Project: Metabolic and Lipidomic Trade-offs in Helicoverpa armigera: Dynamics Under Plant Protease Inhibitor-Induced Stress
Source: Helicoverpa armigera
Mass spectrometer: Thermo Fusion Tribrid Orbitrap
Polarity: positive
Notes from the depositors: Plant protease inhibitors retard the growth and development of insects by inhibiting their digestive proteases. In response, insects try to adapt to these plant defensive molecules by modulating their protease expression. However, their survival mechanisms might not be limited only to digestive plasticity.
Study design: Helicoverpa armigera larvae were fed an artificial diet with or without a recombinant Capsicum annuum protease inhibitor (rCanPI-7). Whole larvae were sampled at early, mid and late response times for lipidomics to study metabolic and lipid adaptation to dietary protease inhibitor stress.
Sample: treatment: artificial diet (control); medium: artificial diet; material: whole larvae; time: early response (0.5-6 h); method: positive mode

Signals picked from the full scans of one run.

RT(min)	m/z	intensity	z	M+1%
1.40	339.287	7.4e4	-	-
1.40	400.339	6.8e4	-	-
1.40	645.430	5.5e4	-	-
1.40	551.352	4.8e4	-	-
1.43	413.284	3.3e5	1	21
1.43	359.214	3.1e5	1	17
1.43	507.268	1.3e5	-	-
1.43	504.305	1.1e5	1	36
1.43	690.430	8.5e4	1	49
1.43	375.188	8.2e4	-	-
1.43	354.282	8.2e4	-	-
1.43	429.258	7.5e4	-	-
1.43	474.258	7.0e4	1	50
1.43	338.266	6.2e4	-	-
1.43	529.250	4.5e4	-	-
1.43	495.188	4.5e4	-	-
1.43	520.298	4.4e4	-	-
1.43	320.285	4.3e4	-	-
1.46	365.227	5.1e5	1	23
1.46	358.293	3.0e5	1	22
1.46	376.339	2.3e5	1	28
1.46	360.272	1.7e5	1	21
1.46	370.293	1.4e5	-	-
1.46	454.290	1.3e5	-	-
1.46	427.201	1.0e5	-	-
1.46	357.272	7.9e4	-	-
1.46	688.415	7.3e4	-	-
1.46	733.482	5.5e4	-	-
1.49	592.321	1.8e5	1	32
1.49	343.257	1.7e5	1	19
1.49	539.237	8.7e4	-	-
1.49	549.336	7.3e4	-	-
1.49	571.284	7.2e4	-	-
1.49	530.261	4.8e4	-	-
1.52	538.347	1.2e6	1	33
1.52	407.217	7.9e5	1	25
1.52	409.232	5.8e5	1	23
1.52	496.264	3.1e5	1	24
1.52	514.287	1.9e5	1	31
1.52	560.329	1.4e5	-	-
1.52	435.211	1.1e5	-	-
1.52	496.300	1.0e5	-	-
1.52	342.298	8.8e4	-	-
1.52	373.220	8.0e4	-	-
1.52	364.280	6.1e4	-	-
1.55	450.259	1.5e5	-	-
1.55	304.282	1.3e5	-	-
1.55	464.303	9.5e4	-	-
1.55	289.214	6.2e4	-	-
1.55	312.223	5.5e4	-	-
1.55	300.324	4.6e4	-	-
1.58	641.263	3.9e5	1	39
1.58	394.262	3.8e5	-	-
1.58	396.308	3.2e5	1	31
1.58	390.355	3.0e5	1	27
1.58	349.175	2.3e5	-	-
1.58	414.318	1.6e5	1	22
1.58	324.286	1.3e5	-	-
1.58	368.311	1.1e5	-	-
1.58	413.298	1.0e5	-	-
1.58	470.344	7.1e4	-	-
1.58	553.274	5.6e4	-	-
1.61	333.201	8.9e5	1	19
1.61	381.272	2.2e5	-	-
1.61	442.350	2.1e5	1	29
1.61	281.245	2.0e5	-	-
1.61	342.261	1.7e5	-	-
1.61	1193.592	1.1e5	-	-
1.61	284.293	1.0e5	-	-
1.61	315.191	6.4e4	-	-
1.61	532.300	6.4e4	-	-
1.64	409.303	6.2e5	1	21
1.64	465.269	4.3e5	1	24
1.64	302.311	4.0e5	-	-
1.64	410.287	3.2e5	1	29
1.64	564.302	3.0e5	1	32
1.64	302.319	1.6e5	-	-
1.64	845.532	1.3e5	-	-
1.64	302.324	1.0e5	-	-
1.64	420.241	9.9e4	-	-
1.64	572.375	8.9e4	-	-
1.64	403.254	8.3e4	-	-
1.64	303.868	8.3e4	-	-
1.64	546.279	7.1e4	-	-
1.67	852.531	4.1e5	1	60
1.67	303.301	3.3e5	-	-
1.67	850.515	2.7e5	-	-
1.67	834.520	2.0e5	-	-
1.67	910.572	1.2e5	-	-
1.67	1140.554	1.1e5	-	-
1.67	842.513	1.1e5	-	-
1.67	1065.533	9.8e4	-	-
1.67	276.202	5.1e4	-	-
1.70	819.617	1.1e6	1	53
1.70	544.261	1.1e6	1	23
1.70	500.273	1.1e6	1	27
1.70	1015.570	1.0e6	1	46
1.70	306.277	6.3e5	1	14
1.70	1072.566	6.1e5	1	64
1.70	500.310	5.6e5	1	40
1.70	519.300	4.5e5	-	-
1.70	1043.552	3.6e5	1	32
1.70	476.253	3.5e5	-	-
1.70	1057.615	3.2e5	1	53
1.70	1118.572	3.0e5	1	56
1.70	966.608	2.7e5	1	44
1.70	202.076	1.6e5	-	-
1.70	1037.551	1.5e5	-	-
1.70	1061.575	1.4e5	-	-
1.70	440.334	1.4e5	-	-
1.70	1114.613	1.4e5	1	38
1.70	521.839	1.3e5	-	-
1.70	555.350	1.2e5	-	-
1.70	561.278	1.2e5	-	-
1.70	514.839	1.2e5	-	-
1.70	429.329	1.2e5	-	-
1.70	371.196	1.2e5	-	-
1.70	1137.597	1.1e5	-	-
1.70	582.208	1.1e5	-	-
1.70	995.504	1.0e5	-	-
1.70	577.331	9.0e4	-	-
1.70	288.251	8.9e4	-	-
1.70	699.341	8.8e4	-	-
1.70	784.579	8.7e4	-	-
1.70	560.235	8.3e4	-	-
1.70	514.221	7.9e4	-	-
1.70	265.214	6.6e4	-	-
1.70	324.223	5.6e4	-	-
1.73	997.546	1.2e6	1	61
1.73	836.536	5.0e5	1	51
1.73	973.523	3.0e5	1	42
1.73	355.282	2.2e5	-	-
1.73	1039.593	2.2e5	1	77
1.73	514.230	2.1e5	-	-
1.73	848.559	1.4e5	1	46
1.73	608.290	1.4e5	-	-
1.73	467.298	9.4e4	-	-
1.73	521.240	9.4e4	-	-
1.73	560.226	9.3e4	-	-
1.73	536.295	8.8e4	-	-
1.73	826.517	7.8e4	-	-
1.73	397.255	4.9e4	-	-
1.73	490.422	4.6e4	-	-
1.76	272.293	6.8e5	1	20
1.76	846.544	4.6e5	-	-
1.76	1019.528	3.3e5	1	63
1.76	1094.548	2.3e5	1	59
1.76	458.263	1.9e5	1	27
1.76	775.591	1.3e5	1	53
1.76	476.300	1.3e5	-	-
1.76	946.583	1.0e5	-	-
1.76	567.246	8.1e4	-	-
1.76	870.540	7.4e4	-	-
1.76	263.235	7.3e4	-	-
1.76	309.204	7.2e4	-	-
1.79	429.269	1.2e6	1	27
1.79	490.287	7.2e5	1	25
1.79	419.237	4.0e5	-	-
1.79	476.255	2.9e5	-	-
1.79	806.546	2.6e5	-	-
1.79	293.173	2.4e5	-	-
1.79	445.243	2.3e5	-	-
1.79	426.258	1.5e5	-	-
1.79	985.618	8.6e4	-	-
1.79	277.178	8.2e4	-	-
1.79	1062.578	7.2e4	-	-
1.79	882.555	7.2e4	-	-
1.79	518.243	6.6e4	-	-
1.79	340.282	6.3e4	-	-
1.79	1141.556	5.3e4	-	-
1.79	390.261	4.7e4	-	-
1.82	339.248	8.1e5	1	18
1.82	520.237	2.9e5	-	-
1.82	422.323	2.2e5	1	31
1.82	811.515	2.1e5	1	57
1.82	408.392	1.3e5	1	29
1.82	437.371	1.1e5	-	-
1.82	1041.510	9.4e4	-	-
1.82	896.568	8.9e4	-	-
1.82	254.210	6.1e4	-	-
1.85	509.284	5.7e5	1	25
1.85	360.241	4.4e5	1	31
1.85	371.324	4.0e5	1	25
1.85	395.228	2.5e5	-	-
1.85	344.313	2.3e5	1	28
1.85	528.302	2.0e5	1	32
1.85	491.273	1.8e5	1	25
1.85	504.268	1.4e5	1	30
1.85	393.306	1.1e5	-	-
1.85	455.333	9.3e4	-	-
1.85	362.324	9.2e4	-	-
1.85	318.325	8.2e4	-	-
1.85	477.314	8.0e4	-	-
1.85	473.263	7.7e4	-	-
1.85	866.510	7.6e4	-	-
1.85	604.320	7.3e4	-	-
1.85	336.308	7.0e4	-	-
1.85	340.246	6.9e4	-	-
1.85	489.311	6.8e4	-	-
1.85	526.311	6.6e4	-	-
1.85	511.324	6.5e4	-	-
1.88	272.220	7.3e5	1	17
1.88	847.547	2.5e5	-	-
1.88	328.319	2.1e5	1	28
1.88	862.539	1.9e5	1	45
1.88	358.329	1.8e5	-	-
1.88	588.225	1.5e5	-	-
1.88	464.274	1.4e5	1	23
1.88	531.265	1.3e5	-	-
1.88	340.228	1.2e5	1	34
1.88	269.209	7.8e4	-	-
1.88	298.272	5.6e4	-	-
1.88	411.248	5.6e4	-	-
1.88	911.575	5.0e4	-	-
1.88	465.140	4.4e4	-	-
1.91	372.308	9.3e5	1	21
1.91	395.274	3.7e5	1	23
1.91	566.242	1.9e5	-	-
1.91	868.526	1.4e5	1	48
1.91	358.256	1.1e5	-	-
1.91	384.308	1.0e5	-	-
1.91	502.289	9.6e4	-	-
1.91	708.485	8.3e4	-	-
1.91	460.291	7.1e4	-	-
1.91	367.243	5.6e4	-	-
1.91	506.284	4.9e4	-	-
1.91	316.184	4.8e4	-	-
1.91	280.261	4.3e4	-	-
1.94	369.272	7.3e5	1	23
1.94	360.272	2.0e5	1	30
1.94	391.254	2.0e5	1	20
1.94	267.170	1.9e5	-	-
1.94	365.227	1.6e5	1	26
1.94	721.482	1.4e5	1	35
1.94	664.459	1.0e5	-	-
1.94	395.287	1.0e5	-	-
1.94	424.360	9.8e4	-	-
1.94	381.201	9.8e4	-	-
1.94	832.561	9.0e4	-	-
1.94	969.587	8.8e4	-	-
1.94	363.212	8.5e4	-	-
1.94	401.236	7.9e4	-	-
1.94	417.222	7.3e4	-	-
1.94	656.211	5.6e4	-	-
1.94	884.521	5.0e4	-	-
1.94	636.394	4.4e4	-	-
1.97	316.282	4.1e5	1	25
1.97	532.277	2.9e5	1	29
1.97	812.537	2.8e5	1	47
1.97	830.548	2.1e5	1	48
1.97	468.386	1.4e5	1	19
1.97	415.314	1.3e5	-	-
1.97	620.433	1.1e5	1	40
1.97	886.572	9.8e4	-	-
1.97	512.412	7.9e4	-	-
1.97	584.290	6.7e4	-	-
1.97	763.528	4.9e4	-	-
1.97	521.304	4.5e4	-	-
2.01	371.276	9.8e5	1	23
2.01	284.293	8.3e5	1	16
2.01	318.298	7.4e5	1	17
2.01	537.300	1.9e5	1	30
2.01	494.342	1.1e5	-	-
2.01	576.407	1.1e5	-	-
2.01	494.301	1.0e5	-	-
2.01	269.246	9.0e4	-	-
2.01	360.345	8.9e4	-	-
2.01	287.220	8.7e4	-	-
2.01	476.308	8.5e4	-	-
2.01	556.439	8.3e4	-	-
2.01	415.279	7.2e4	-	-
2.01	395.240	6.7e4	-	-
2.01	550.311	6.1e4	-	-
2.01	474.256	5.9e4	-	-
2.01	572.433	4.5e4	-	-
2.04	452.274	9.0e5	1	22
2.04	365.206	8.2e5	1	24
2.04	291.230	7.2e5	1	19
2.04	279.157	3.5e5	1	19
2.04	282.277	2.9e5	1	22
2.04	555.289	2.4e5	-	-
2.04	317.113	2.1e5	1	19
2.04	416.334	2.0e5	1	28
2.04	261.219	1.4e5	-	-
2.04	341.204	1.4e5	-	-
2.04	640.342	1.2e5	1	31
2.04	326.267	1.1e5	1	28
2.04	810.521	1.1e5	-	-
2.04	532.345	9.5e4	-	-
2.04	330.298	7.5e4	-	-
2.04	834.520	7.4e4	-	-
2.04	409.191	7.0e4	-	-
2.04	643.450	5.6e4	-	-
2.04	288.920	5.4e4	-	-
2.04	594.336	4.3e4	-	-
2.07	301.139	1.1e6	1	18
2.07	333.180	3.6e5	1	18
2.07	573.300	3.5e5	1	25
2.07	313.272	3.5e5	1	17
2.07	327.251	2.1e5	1	23
2.07	259.204	1.8e5	-	-
2.07	532.381	1.2e5	-	-
2.07	388.303	1.2e5	1	22
2.07	608.315	8.9e4	-	-
2.07	227.163	8.7e4	-	-
2.07	719.466	8.0e4	1	50
2.07	528.407	4.5e4	-	-
2.10	329.267	6.1e5	-	-
2.10	454.290	4.4e5	1	25
2.10	611.424	1.5e5	1	36
2.10	595.357	1.1e5	1	46
2.10	328.355	7.2e4	-	-
2.10	339.188	6.9e4	-	-
2.10	436.251	6.3e4	-	-
2.10	484.381	6.1e4	-	-
2.10	358.292	5.4e4	-	-
2.10	874.568	5.0e4	-	-
2.10	568.383	4.8e4	2	56
2.10	373.304	4.7e4	-	-
2.10	600.464	4.3e4	-	-
2.13	398.324	6.2e5	-	-
2.13	367.222	6.2e5	-	-
2.13	314.340	5.0e5	-	-
2.13	293.246	4.7e5	1	20
2.13	488.355	1.0e5	-	-
2.13	641.435	1.0e5	-	-
2.13	457.229	9.5e4	1	25
2.13	374.324	9.4e4	-	-
2.13	408.247	8.5e4	-	-
2.13	829.537	7.3e4	-	-
2.13	371.160	6.8e4	-	-
2.13	611.334	5.6e4	-	-
2.13	406.273	5.6e4	-	-
2.13	556.292	5.6e4	-	-
2.16	498.280	5.5e5	-	-
2.16	354.335	3.6e5	1	17
2.16	428.371	3.0e5	-	-
2.19	307.226	1.1e6	-	-
2.19	844.532	6.5e5	-	-
2.19	319.283	6.5e5	-	-
2.19	435.249	5.7e5	-	-
2.19	417.238	4.5e5	-	-
2.22	520.284	4.9e5	-	-
2.22	604.292	3.2e5	-	-
2.25	1050.659	9.4e5	2	153
2.25	520.390	7.5e5	-	-
2.25	1040.626	5.5e5	-	-
2.25	1118.652	3.8e5	-	-
2.25	995.610	3.4e5	-	-
2.28	581.309	1.0e6	1	32
2.28	478.318	6.6e5	-	-
2.28	332.331	3.0e5	-	-
2.28	1030.639	2.0e5	-	-
2.30	520.408	5.5e5	-	-
2.30	520.264	4.7e5	-	-
2.30	520.218	2.9e5	-	-
2.33	520.383	1.2e6	-	-
2.33	520.304	1.0e6	-	-
2.33	523.880	7.8e5	-	-
2.33	516.836	7.1e5	-	-
2.33	478.276	7.0e5	-	-
2.33	478.267	5.6e5	-	-
2.33	777.957	2.4e5	-	-
2.33	351.337	2.2e5	-	-
2.36	1001.584	7.6e5	1	52
2.36	977.561	6.3e5	-	-
2.36	520.396	5.9e5	-	-
2.36	1021.613	4.1e5	-	-
2.36	1043.631	3.6e5	1	67
2.36	520.420	3.4e5	-	-
2.36	480.308	2.9e5	-	-
2.39	1041.631	3.2e5	-	-
2.39	308.294	2.8e5	-	-
2.39	520.253	2.7e5	-	-
2.39	339.280	2.3e5	-	-
2.42	371.290	3.8e5	-	-
2.42	570.356	2.7e5	-	-
2.42	999.085	2.0e5	-	-
2.42	837.544	1.1e5	-	-
2.45	391.295	1.4e5	-	-
2.48	460.282	7.1e5	-	-
2.48	928.639	6.0e5	1	59
2.48	447.262	5.7e5	1	21
2.48	964.583	4.4e5	1	56
2.48	392.279	3.4e5	-	-
2.48	817.605	2.9e5	-	-
2.48	978.564	2.5e5	-	-
2.48	597.304	2.4e5	-	-
2.48	908.573	2.2e5	1	70
2.48	1006.136	1.9e5	1	76
2.48	570.421	1.5e5	-	-
2.48	1003.590	1.2e5	-	-
2.48	895.597	1.1e5	-	-
2.48	842.518	1.1e5	-	-
2.50	1006.630	7.1e5	1	49
2.50	839.587	6.5e5	1	41
2.50	966.594	4.7e5	1	49
2.50	1020.108	3.5e5	-	-
2.50	539.314	2.2e5	-	-
2.50	560.292	1.8e5	-	-
